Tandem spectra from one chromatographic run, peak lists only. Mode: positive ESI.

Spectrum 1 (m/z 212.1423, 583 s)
84.9603 518
86.9571 86
87.9570 27
88.0764 154
88.9531 999
95.0866 31
97.0660 21
102.9715 38
106.9635 186
125.9875 83
129.9808 105
143.9967 178
147.9916 154
171.1512 24
182.2180 21
212.1434 707

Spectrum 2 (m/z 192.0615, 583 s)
59.0500 37
68.9837 27
82.0153 57
86.9943 79
100.0248 155
101.0269 21
105.0037 78
110.0103 110
118.0352 55
128.0194 999
129.0222 150
130.0185 114
146.0298 228
147.0333 34
148.0293 32
151.0354 104

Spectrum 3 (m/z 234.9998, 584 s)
73.1044 49
101.0612 241
152.9470 519
165.0995 63
170.9578 856
192.0827 116
194.0811 128
194.0965 999

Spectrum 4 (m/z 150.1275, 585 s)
68.9832 27
73.0661 14
82.0153 70
86.9942 61
89.0603 254
100.0249 258
101.0270 15
105.0038 133
110.0033 17
110.0105 66
118.0352 97
123.0150 22
128.0195 653
129.0222 60
134.0601 84
135.1053 20
146.0319 168
148.1139 39
150.1278 999

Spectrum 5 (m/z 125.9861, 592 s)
58.0664 24
81.0712 47
83.0617 40
84.9609 91
124.0871 999

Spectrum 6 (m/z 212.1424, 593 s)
84.9603 630
86.9570 48
87.9570 32
88.0763 156
88.9531 999
102.9714 41
106.9649 117
125.9876 53
129.9810 141
135.1184 25
143.9973 173
147.9917 193
171.0083 29
171.1504 38
195.9946 24
212.1432 786

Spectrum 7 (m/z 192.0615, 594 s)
59.0500 34
68.9837 26
82.0144 55
86.9943 77
100.0248 161
101.0268 25
105.0037 76
110.0103 133
118.0365 50
128.0193 999
129.0221 149
130.0185 110
146.0297 229
147.0309 36
148.0292 32
151.0351 118

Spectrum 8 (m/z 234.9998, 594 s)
87.0450 58
101.0607 96
152.9492 410
170.9576 842
194.0965 999
217.1110 96
217.2100 64

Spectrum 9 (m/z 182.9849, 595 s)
56.9661 66
60.9588 36
72.0821 34
81.0713 32
84.9604 999
95.0867 46
98.9859 292
102.9719 182
107.0868 40
113.9642 303
116.9732 38
125.9879 148
127.0171 54
131.9760 157
139.1245 27
143.9989 205
155.0482 52
159.9703 43

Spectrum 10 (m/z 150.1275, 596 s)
68.9835 39
82.0152 43
86.9934 93
87.0052 12
89.0603 280
100.0248 261
105.0036 136
110.0104 50
118.0353 97
123.0154 45
123.9656 15
128.0195 567
129.0219 55
134.0601 75
135.1062 37
146.0298 156
148.1139 35
150.1278 999

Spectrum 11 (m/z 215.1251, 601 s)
64.0530 37
65.0528 40
76.9396 44
80.9483 50
84.9612 286
88.0769 87
92.9509 197
111.0450 63
143.9992 46
151.9885 44
155.0714 70
185.9083 44
213.1467 80
215.1254 999

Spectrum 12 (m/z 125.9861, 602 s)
81.0712 32
84.9611 106
124.0780 147
124.0871 999

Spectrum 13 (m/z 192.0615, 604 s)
59.0507 38
68.9838 24
82.0154 58
86.9945 80
100.0261 165
101.0272 21
105.0051 82
110.0106 129
118.0369 52
128.0011 21
128.0213 999
129.0227 154
130.0188 110
146.0321 213
147.0333 33
148.0296 26
151.0377 92

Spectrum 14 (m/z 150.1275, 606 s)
68.9834 17
82.0146 65
86.9943 88
89.0604 231
100.0248 242
101.0266 14
105.0038 123
110.0104 51
118.0353 105
123.0156 38
123.9661 13
128.0194 572
129.0223 43
134.0603 62
135.1057 36
146.0317 151
148.1138 34
150.1278 999

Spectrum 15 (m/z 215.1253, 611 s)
83.8732 53
84.9608 120
88.0770 208
92.9511 242
143.9982 67
155.0721 75
173.0826 78
181.1242 65
193.1782 57
213.1488 65
215.1257 999

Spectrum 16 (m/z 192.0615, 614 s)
59.0500 33
68.9836 27
82.0145 59
86.9943 82
100.0249 163
101.0257 21
105.0038 70
110.0090 116
111.0114 21
118.0352 51
128.0195 999
129.0222 172
130.0168 102
146.0299 219
147.0331 37
148.0292 26
151.0354 96

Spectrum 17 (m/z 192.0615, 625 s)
59.0505 32
68.9837 34
82.0153 59
86.9944 73
100.0260 175
101.0270 23
105.0050 80
110.0105 128
118.0367 55
128.0010 22
128.0212 999
129.0223 155
130.0187 102
146.0320 227
147.0332 31
148.0295 29
151.0374 118

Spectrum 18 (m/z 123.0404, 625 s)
56.9657 236
70.0141 138
79.0193 712
83.0620 148
88.0238 999
92.1177 28
96.0457 45
97.0297 54
107.0742 26

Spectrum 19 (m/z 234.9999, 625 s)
54.9867 49
79.9018 57
101.0611 114
152.9489 460
170.9578 999
188.9706 69
192.0833 88
193.9750 89
194.0969 537
217.1103 100

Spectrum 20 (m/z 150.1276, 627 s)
68.9834 19
82.0145 64
86.9934 88
89.0603 226
100.0248 217
105.0038 116
110.0104 56
118.0353 86
123.0154 13
128.0195 496
129.0219 54
134.0618 53
134.0974 11
135.1060 38
146.0298 106
147.0326 10
148.1140 37
150.1278 999

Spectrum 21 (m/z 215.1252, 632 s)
84.9611 221
88.0771 47
92.9510 288
139.0952 50
155.0717 88
173.0820 88
181.1242 74
215.1253 999

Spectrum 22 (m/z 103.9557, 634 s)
58.0663 29
64.0166 397
74.0979 99
102.1282 999

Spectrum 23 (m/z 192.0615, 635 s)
59.0500 38
68.9836 28
82.0144 71
86.9933 74
100.0248 160
101.0267 20
105.0037 85
110.0103 133
118.0351 44
128.0194 999
129.0221 164
130.0168 117
146.0298 214
147.0328 33
148.0292 29
151.0353 106
152.0386 20

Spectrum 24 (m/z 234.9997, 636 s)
101.0611 160
120.9439 71
152.9474 638
170.9600 889
192.0824 141
194.0807 138
194.0964 999
204.0669 86

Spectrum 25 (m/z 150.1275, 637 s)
68.9831 29
82.0152 51
86.9942 93
89.0603 240
100.0248 221
101.0264 15
105.0049 124
110.0102 73
118.0352 69
123.0152 20
123.0415 12
128.0193 542
129.0222 46
134.0616 60
135.1056 17
146.0318 135
148.1137 16
150.1277 999

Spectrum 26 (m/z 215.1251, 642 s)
84.9612 203
92.9511 192
95.0508 53
151.9875 78
152.0466 44
181.1237 70
188.0957 45
215.1254 999

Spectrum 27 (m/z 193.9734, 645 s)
59.0505 47
68.9836 51
82.0153 82
84.0128 30
86.9943 123
88.9917 48
89.0613 74
100.0248 248
101.0267 56
102.0224 80
105.0037 142
107.0023 40
110.0091 106
112.0079 37
118.0351 70
119.0368 22
120.0339 28
128.0194 999
129.0221 284
130.0185 364
133.0876 30
146.0299 200
147.0310 53
148.0295 50
151.0353 94
152.0379 26
153.0347 39

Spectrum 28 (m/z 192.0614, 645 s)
59.0500 39
68.9836 31
82.0153 59
86.9942 83
100.0248 149
105.0036 63
110.0103 119
111.0101 20
118.0351 41
128.0194 999
129.0222 160
130.0168 110
146.0298 219
147.0330 33
148.0293 23
151.0353 110

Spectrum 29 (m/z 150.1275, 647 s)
68.9836 34
82.0152 54
86.9942 80
89.0603 187
100.0248 179
105.0037 112
110.0105 48
118.0354 81
123.0149 17
128.0194 439
129.0220 46
134.0618 58
135.1058 31
146.0298 88
148.1138 43
150.1277 999

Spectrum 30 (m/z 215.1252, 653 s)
55.0256 48
84.9612 362
88.0767 67
92.9510 234
111.1055 55
122.8786 63
132.9044 69
133.1629 61
143.9974 80
151.9876 65
155.0724 62
181.1247 90
215.1257 999

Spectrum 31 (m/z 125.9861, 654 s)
84.9610 39
109.0668 21
119.8465 22
124.0871 999

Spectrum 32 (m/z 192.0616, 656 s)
59.0500 33
68.9836 28
82.0153 62
86.9943 60
100.0249 163
105.0037 81
110.0104 138
111.0114 20
118.0353 51
128.0194 999
129.0222 147
130.0186 111
146.0298 205
147.0309 44
148.0293 21
151.0354 115
152.0392 22

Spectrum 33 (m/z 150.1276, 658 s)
68.9834 15
82.0151 42
86.9943 61
89.0603 218
100.0259 175
101.0262 9
105.0036 103
110.0103 40
118.0364 66
123.0151 11
123.0422 10
128.0195 450
129.0215 33
134.0618 48
135.1057 30
146.0317 98
148.1138 45
150.1277 999

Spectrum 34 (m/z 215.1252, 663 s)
84.1015 43
84.9607 77
88.0766 60
92.9508 98
95.0874 45
181.1245 104
215.1257 999

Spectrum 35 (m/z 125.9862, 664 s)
83.0617 36
124.0872 999

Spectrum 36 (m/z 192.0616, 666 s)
59.0500 33
68.9836 36
82.0144 80
86.9933 115
100.0248 227
101.0267 32
105.0036 115
110.0103 116
111.0115 21
118.0352 68
128.0194 999
129.0205 169
130.0168 122
146.0297 231
147.0330 34
151.0353 130
152.0385 24
169.0481 23

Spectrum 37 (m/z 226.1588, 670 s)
84.9608 30
90.9773 999
100.1133 36
117.9814 127
119.9765 30
158.9651 37
161.9714 80
162.0095 23
163.9661 29
226.1592 679

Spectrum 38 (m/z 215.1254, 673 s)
63.8852 59
88.0771 247
92.1149 89
157.9572 63
198.0569 52
213.1491 270
213.2362 403
215.1258 999

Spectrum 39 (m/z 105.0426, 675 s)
64.0166 999
92.1128 28
92.1182 118
103.1263 41
103.1327 161

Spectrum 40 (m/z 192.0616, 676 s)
59.0505 56
68.9837 35
82.0154 60
86.9943 108
100.0249 224
101.0266 29
105.0037 123
110.0090 121
118.0365 45
128.0194 999
129.0221 168
130.0186 108
146.0297 200
147.0331 42
148.0292 30
151.0354 122

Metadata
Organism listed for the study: Law enforcement seizures, Powder
Sample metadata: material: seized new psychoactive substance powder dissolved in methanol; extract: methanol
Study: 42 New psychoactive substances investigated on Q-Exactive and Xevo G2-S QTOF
